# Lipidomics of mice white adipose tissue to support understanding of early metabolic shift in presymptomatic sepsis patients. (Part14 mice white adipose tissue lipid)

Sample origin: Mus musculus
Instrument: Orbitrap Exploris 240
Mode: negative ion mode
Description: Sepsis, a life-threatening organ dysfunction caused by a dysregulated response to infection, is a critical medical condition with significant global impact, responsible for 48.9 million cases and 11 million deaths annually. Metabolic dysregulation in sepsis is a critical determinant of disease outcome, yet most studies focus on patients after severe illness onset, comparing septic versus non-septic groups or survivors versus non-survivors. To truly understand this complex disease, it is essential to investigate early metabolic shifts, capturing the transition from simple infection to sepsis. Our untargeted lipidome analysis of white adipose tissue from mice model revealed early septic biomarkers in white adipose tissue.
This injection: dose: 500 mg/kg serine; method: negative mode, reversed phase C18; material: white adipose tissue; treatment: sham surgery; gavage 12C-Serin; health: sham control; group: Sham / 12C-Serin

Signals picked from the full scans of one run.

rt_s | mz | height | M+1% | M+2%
86 | 373.045 | 6.7e5 | 26 | 9
86 | 621.957 | 6.2e5 | 52 | 106
86 | 656.020 | 5.1e5 | 36 | 30
89 | 485.338 | 6.0e5 | 24 | -
91 | 678.978 | 7.9e5 | 29 | -
91 | 426.103 | 1.5e6 | 21 | 63
91 | 581.957 | 1.0e6 | 44 | 59
91 | 563.033 | 8.8e5 | 42 | 32
91 | 462.080 | 8.1e5 | 21 | 88
91 | 591.986 | 7.1e5 | 42 | 25
107 | 205.840 | 5.1e5 | - | -
108 | 207.837 | 5.1e5 | - | -
109 | 473.073 | 3.8e6 | 33 | 14
109 | 491.998 | 2.3e6 | 33 | 43
109 | 502.027 | 1.6e6 | 30 | 18
109 | 481.969 | 1.3e6 | 29 | 75
109 | 256.955 | 6.3e5 | - | -
109 | 445.079 | 5.4e5 | 30 | 18
109 | 219.845 | 6.8e5 | - | -
113 | 438.059 | 1.2e6 | 21 | 89
121 | 202.079 | 2.2e6 | 15 | -
121 | 651.104 | 2.0e7 | 53 | 35
121 | 670.028 | 1.0e7 | 52 | 68
121 | 659.999 | 8.4e6 | 55 | 100
121 | 239.060 | 5.3e6 | - | -
121 | 223.028 | 3.4e6 | - | -
121 | 663.995 | 3.3e6 | 37 | 15
121 | 1124.187 | 2.9e6 | 98 | 102
121 | 1162.162 | 2.5e6 | 71 | 51
121 | 313.078 | 2.0e6 | 19 | 14
121 | 1160.164 | 2.0e6 | 105 | -
121 | 697.973 | 1.3e6 | 46 | 54
121 | 1142.239 | 1.1e6 | 78 | 51
121 | 581.140 | 9.0e5 | - | -
121 | 695.976 | 8.8e5 | 60 | -
121 | 1141.239 | 8.6e5 | - | -
121 | 668.033 | 7.3e5 | 53 | -
121 | 720.011 | 7.3e5 | 50 | 78
121 | 571.111 | 7.0e5 | 40 | 65
121 | 683.005 | 6.8e5 | 59 | 70
121 | 203.087 | 6.6e5 | - | -
121 | 582.141 | 6.4e5 | 36 | -
121 | 241.056 | 5.0e5 | - | -
122 | 680.057 | 4.7e6 | 56 | 37
122 | 240.059 | 6.2e5 | - | -
125 | 454.134 | 1.9e6 | 21 | 63
125 | 464.163 | 7.7e5 | 23 | 30
128 | 219.845 | 6.4e5 | - | -
129 | 490.111 | 2.8e6 | 24 | 92
129 | 455.138 | 1.1e6 | - | -
129 | 494.105 | 8.6e5 | 23 | 13
132 | 667.533 | 2.0e7 | 40 | 10
132 | 666.536 | 4.6e6 | - | -
132 | 325.184 | 1.4e6 | 19 | 4
132 | 311.169 | 1.3e6 | 23 | 4
132 | 421.226 | 8.9e5 | 25 | -
132 | 752.510 | 8.4e5 | 38 | 16
132 | 339.200 | 7.3e5 | 21 | 4
132 | 474.192 | 6.7e5 | 28 | 6
132 | 297.153 | 6.6e5 | 14 | 5
132 | 604.150 | 5.4e5 | 32 | -
133 | 445.238 | 3.8e6 | 24 | 4
133 | 417.244 | 5.7e5 | 19 | 14
134 | 464.163 | 1.0e6 | 24 | 33
134 | 567.088 | 5.0e6 | 50 | 35
134 | 454.134 | 4.9e6 | 23 | 62
134 | 521.082 | 1.4e6 | 46 | 35
134 | 458.128 | 5.0e5 | 20 | -
135 | 490.111 | 2.2e6 | 21 | 95
135 | 494.105 | 7.3e5 | 23 | 11
135 | 299.026 | 5.3e5 | - | -
136 | 671.099 | 8.9e5 | 65 | 53
138 | 210.950 | 5.9e5 | - | -
140 | 256.955 | 5.0e5 | - | -
142 | 577.085 | 1.1e7 | 42 | 26
142 | 596.009 | 8.6e6 | 54 | 68
142 | 585.981 | 6.9e6 | 47 | 97
142 | 589.975 | 1.9e6 | 38 | 17
142 | 594.014 | 5.7e5 | 44 | -
142 | 549.090 | 5.0e5 | - | -
142 | 497.093 | 5.6e6 | 40 | 52
142 | 606.038 | 3.8e6 | 50 | 35
142 | 575.109 | 2.3e6 | 43 | -
142 | 923.239 | 1.2e6 | 82 | 78
143 | 461.116 | 9.8e7 | 43 | 26
143 | 202.079 | 3.7e6 | 12 | -
143 | 465.111 | 2.5e6 | 28 | -
143 | 524.111 | 6.8e5 | 34 | 29
143 | 417.071 | 5.3e5 | 28 | -
144 | 507.121 | 4.8e7 | 42 | 27
144 | 203.087 | 1.1e6 | - | -
144 | 304.914 | 1.6e6 | 6 | -
144 | 444.068 | 9.0e5 | - | -
144 | 297.153 | 8.4e5 | 19 | -
144 | 464.154 | 8.2e5 | 31 | 66
144 | 379.158 | 7.8e5 | - | -
144 | 235.926 | 6.2e5 | - | -
144 | 398.131 | 5.0e5 | 42 | -
145 | 440.074 | 2.8e6 | 23 | 86
145 | 450.103 | 2.8e6 | 23 | 57
